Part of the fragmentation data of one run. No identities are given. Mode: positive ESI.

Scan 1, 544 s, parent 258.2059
[
81.0699 8
83.0856 6
93.0700 4
95.0855 8
97.0646 3
97.1011 5
107.0854 8
109.1011 2
111.0807 3
121.1010 6
131.0849 2
135.1168 3
147.1162 2
163.1479 19
173.1324 9
180.1746 19
181.1585 10
187.1475 2
191.1425 2
198.1852 3
208.1695 5
223.1694 5
226.1801 100
241.1779 3
]

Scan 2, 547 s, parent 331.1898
[
93.0698 12
95.0853 16
101.0595 11
107.0856 19
109.0648 12
111.0440 14
119.0854 19
129.0543 11
131.0854 12
133.1009 15
135.0800 11
145.1008 11
157.1008 11
159.1171 13
161.0964 12
171.1160 15
197.1324 12
225.1273 14
239.1423 11
253.1576 11
257.1530 12
267.1733 12
271.1689 20
285.1844 32
295.1675 16
299.1634 13
313.1789 47
331.1893 100
]

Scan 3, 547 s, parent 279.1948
[
93.0698 5
95.0854 6
105.0696 6
107.0855 7
119.0854 8
121.1011 5
131.0850 6
133.1009 6
145.1010 27
149.0234 7
159.1167 24
163.1115 6
173.0959 6
173.1322 7
177.0906 6
187.1118 6
191.1063 17
201.1270 7
201.1635 27
205.1222 13
205.1583 17
219.1377 9
219.1734 7
237.1275 7
247.1326 6
247.1689 100
261.1479 8
279.1947 14
]

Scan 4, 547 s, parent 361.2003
[
81.0698 14
93.0697 17
95.0854 21
105.0697 17
107.0855 20
109.0646 19
113.0960 14
119.0856 17
121.0646 14
121.1012 14
135.0803 19
143.0852 15
145.1007 16
155.1063 20
157.1012 14
159.1168 18
161.0964 16
163.1117 20
171.1167 15
183.1166 15
213.1270 15
269.1536 16
283.1685 16
297.1843 14
311.1621 17
329.1737 22
343.1901 27
361.1992 100
]

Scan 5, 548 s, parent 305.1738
[
95.0853 18
105.0696 18
107.0854 27
109.0648 24
119.0852 17
121.1010 17
125.0959 26
131.0852 13
133.1010 16
135.0803 14
145.1010 16
149.0595 15
153.0909 44
157.1009 17
159.1168 13
163.0751 56
171.1165 15
185.1317 14
187.1116 13
195.1013 68
199.1123 13
203.1062 16
227.1427 16
245.1530 26
247.1326 18
259.1688 18
287.1634 59
305.1735 100
]

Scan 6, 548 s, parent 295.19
[
81.0699 17
95.0854 19
107.0855 18
109.0647 18
119.0853 27
121.1011 17
133.1009 28
137.0594 45
147.1169 19
149.0231 19
149.0957 17
161.0959 25
175.1117 33
179.1065 25
189.0910 19
193.1223 24
203.1065 25
214.1588 24
217.1232 20
217.1583 20
221.1170 78
231.1374 17
239.1272 56
245.1537 20
263.1274 33
263.1618 19
277.1790 100
286.1972 24
]

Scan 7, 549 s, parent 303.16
[
93.0697 16
95.0854 21
107.0855 19
109.0648 27
119.0852 23
137.0595 22
137.0959 25
145.1010 20
157.1011 22
159.1165 17
169.1004 16
171.1164 19
173.0962 19
175.1122 17
183.1162 20
187.1118 16
197.1320 19
201.1272 24
215.1439 17
225.1284 17
229.1226 18
239.1430 15
243.1377 32
245.1538 22
257.1536 21
285.1480 36
285.1843 34
303.1578 100
]

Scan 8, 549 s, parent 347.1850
[
81.0699 16
93.0698 26
95.0854 21
97.0645 16
105.0695 18
107.0854 23
109.1008 17
119.0853 18
121.1012 15
123.0804 18
131.0849 17
133.1010 19
135.0802 16
145.1010 21
155.1067 16
157.1013 20
159.1167 23
161.0957 19
171.1170 19
241.1583 19
269.1530 21
283.1686 18
287.1634 19
301.1787 23
315.1584 28
329.1741 44
329.2111 19
347.1838 100
]

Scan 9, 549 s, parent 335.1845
[
81.0700 14
85.0648 19
95.0855 14
107.0854 16
109.0647 14
109.1012 15
119.0855 18
145.1009 16
149.0961 19
157.1012 13
159.1168 17
161.0958 14
171.1165 14
187.1116 13
201.1272 14
213.1273 45
217.1217 17
233.1534 18
245.1533 100
257.1532 15
271.1688 20
275.1633 14
285.1844 14
303.1581 22
303.1947 63
317.1742 24
317.2110 17
335.1838 38
]

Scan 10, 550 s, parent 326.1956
[
95.0854 4
97.0647 4
111.0802 4
113.0963 5
119.0854 4
127.0752 100
137.0957 3
139.0393 5
151.0754 8
155.1064 10
156.1097 8
157.0859 7
157.1118 6
161.0956 4
165.0907 6
179.1065 7
207.1014 20
223.0946 5
231.1372 6
235.0965 4
235.1692 4
249.1485 4
263.1639 9
277.1431 6
291.1581 12
291.1939 5
309.1685 9
326.1967 20
]

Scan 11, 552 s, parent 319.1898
[
95.0854 25
105.0695 26
107.0855 34
109.0647 24
109.1010 31
113.0597 30
119.0856 28
121.1011 30
123.0804 22
133.1012 27
135.0805 24
145.1009 24
157.1008 26
159.1168 24
171.1166 28
175.1116 22
193.0859 27
199.1119 25
241.1588 22
259.1314 22
259.1684 23
273.1842 35
283.1687 22
287.1633 31
301.1429 22
301.1786 75
301.2150 26
319.1897 100
]

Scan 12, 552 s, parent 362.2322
[
85.0646 3
88.0393 6
91.0541 11
93.0699 2
97.0644 2
105.0699 7
107.0854 3
119.0854 3
129.0696 8
131.0855 3
132.0803 2
133.0645 5
135.1170 3
146.0953 3
155.1064 5
157.0646 3
174.0912 41
175.0752 6
192.1017 100
210.1123 61
298.1797 3
316.1923 5
327.1963 2
330.1722 3
344.2228 11
345.1341 2
345.2056 3
362.2339 31
]
